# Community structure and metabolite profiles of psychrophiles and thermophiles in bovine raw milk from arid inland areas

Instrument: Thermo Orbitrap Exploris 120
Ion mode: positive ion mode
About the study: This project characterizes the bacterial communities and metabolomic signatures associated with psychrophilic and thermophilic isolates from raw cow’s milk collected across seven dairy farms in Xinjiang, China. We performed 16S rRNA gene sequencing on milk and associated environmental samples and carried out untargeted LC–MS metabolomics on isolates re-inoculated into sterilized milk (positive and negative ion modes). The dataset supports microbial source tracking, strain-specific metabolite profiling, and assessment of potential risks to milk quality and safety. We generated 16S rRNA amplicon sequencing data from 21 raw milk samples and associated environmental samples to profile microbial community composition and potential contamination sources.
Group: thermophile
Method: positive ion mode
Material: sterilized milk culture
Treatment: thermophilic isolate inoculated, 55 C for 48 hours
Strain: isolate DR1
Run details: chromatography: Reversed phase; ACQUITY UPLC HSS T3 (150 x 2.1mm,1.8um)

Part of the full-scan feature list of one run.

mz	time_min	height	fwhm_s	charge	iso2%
597.4893	6.18	6.7e4	2	-	-
431.2989	6.18	6.2e4	2	-	-
748.6218	6.18	5.7e4	11	-	-
251.2013	6.18	5.6e4	2	-	-
350.3427	6.19	2.4e5	3	-	-
907.5363	6.19	1.1e5	19	1	-
595.1577	6.19	9.6e4	7	-	-
311.2224	6.19	6.7e4	5	-	-
225.0611	6.19	5.6e4	1	-	-
223.0643	6.19	5.0e5	3	-	-
326.3789	6.19	3.3e5	3	-	-
224.0637	6.19	8.4e4	2	-	-
702.5080	6.19	8.1e4	2	-	-
668.1790	6.19	7.1e4	4	-	-
540.4484	6.19	6.9e4	2	-	-
707.1390	6.19	6.8e4	2	-	-
390.2989	6.19	6.8e4	5	-	-
368.3538	6.20	1.9e5	3	-	-
772.5865	6.20	8.7e4	7	-	-
298.0839	6.20	8.5e4	1	-	-
643.4308	6.20	8.4e4	3	-	-
130.5219	6.20	6.5e4	3	-	-
285.2994	6.20	6.3e4	10	-	-
811.6051	6.20	7.1e4	10	-	-
351.3468	6.20	7.0e4	3	-	-
109.1015	6.20	7.0e4	6	-	-
289.2938	6.20	6.9e4	3	-	-
671.5037	6.20	6.9e4	5	-	-
536.0315	6.20	6.8e4	2	-	-
600.4722	6.20	5.8e4	9	-	-
318.2418	6.21	1.0e5	4	-	-
628.7556	6.21	8.8e4	5	-	-
614.4858	6.21	8.7e4	5	-	-
817.6529	6.21	7.3e4	2	-	-
595.5072	6.21	5.7e4	3	-	-
494.3259	6.21	1.3e5	5	-	-
301.0765	6.21	9.1e4	15	-	-
627.1029	6.21	8.5e4	1	-	-
313.3312	6.21	7.4e4	2	-	-
763.5199	6.21	7.0e4	14	-	-
143.0342	6.21	6.5e4	4	-	-
109.5218	6.21	1.4e5	11	-	-
692.4618	6.21	1.2e5	5	-	-
692.5181	6.21	8.3e4	18	-	-
533.3604	6.21	8.2e4	7	-	-
746.5682	6.21	8.1e4	8	-	-
482.4069	6.21	7.7e4	2	-	-
293.3005	6.21	6.4e4	5	-	-
310.3114	6.21	6.2e4	6	-	-
529.3335	6.21	5.9e4	6	-	-
800.6168	6.21	5.5e4	6	-	-
386.3278	6.22	3.8e5	3	1	-
414.3955	6.22	2.5e5	3	1	-
298.3479	6.22	1.6e5	3	-	-
381.3544	6.22	1.2e5	3	-	-
383.3668	6.22	1.1e5	5	-	-
473.3191	6.22	1.0e5	20	-	-
710.4810	6.22	1.0e5	3	-	-
732.5533	6.22	6.5e4	1	-	-
731.5432	6.22	6.4e4	2	-	-
380.3528	6.22	1.9e5	2	-	-
111.5220	6.22	1.7e5	9	-	-
296.2589	6.22	1.0e5	4	-	-
178.9912	6.22	9.9e4	27	-	-
595.2741	6.22	9.0e4	3	-	-
594.1601	6.22	8.7e4	12	-	-
656.6201	6.22	8.6e4	9	-	-
688.4553	6.22	8.2e4	6	-	-
354.3384	6.22	7.1e4	3	-	-
904.5682	6.22	6.8e4	10	-	-
159.9696	6.22	6.3e4	2	-	-
150.0271	6.22	5.7e4	3	-	-
614.0797	6.23	1.5e5	3	-	-
612.4284	6.23	1.2e5	2	-	-
549.4890	6.23	9.7e4	5	-	-
758.2236	6.23	7.8e4	6	-	-
556.4433	6.23	6.5e4	12	-	-
244.1914	6.23	6.2e4	6	-	-
309.3277	6.23	1.6e5	3	-	-
424.3777	6.23	1.4e5	2	-	-
345.1311	6.23	9.5e4	3	-	-
399.8505	6.23	8.5e4	16	-	-
231.1248	6.23	7.9e4	10	-	-
718.4504	6.23	6.4e4	3	-	-
293.1366	6.24	2.4e5	2	-	-
251.1499	6.24	2.4e5	2	-	-
835.6668	6.24	1.1e5	4	-	-
923.5319	6.24	1.1e5	16	-	-
529.4635	6.24	9.5e4	10	-	-
197.0967	6.24	4.7e5	2	1	-
356.2798	6.24	2.0e5	3	-	-
125.0712	6.24	1.0e5	23	-	-
454.4274	6.24	1.0e5	2	-	-
559.5185	6.24	9.5e4	11	-	-
599.7393	6.24	8.0e4	5	-	-
184.0739	6.24	7.5e4	9	-	-
509.2794	6.24	6.9e4	3	-	-
347.2196	6.25	4.5e5	2	1	-
325.2385	6.25	3.1e5	2	-	-
399.3485	6.25	2.3e5	5	-	-
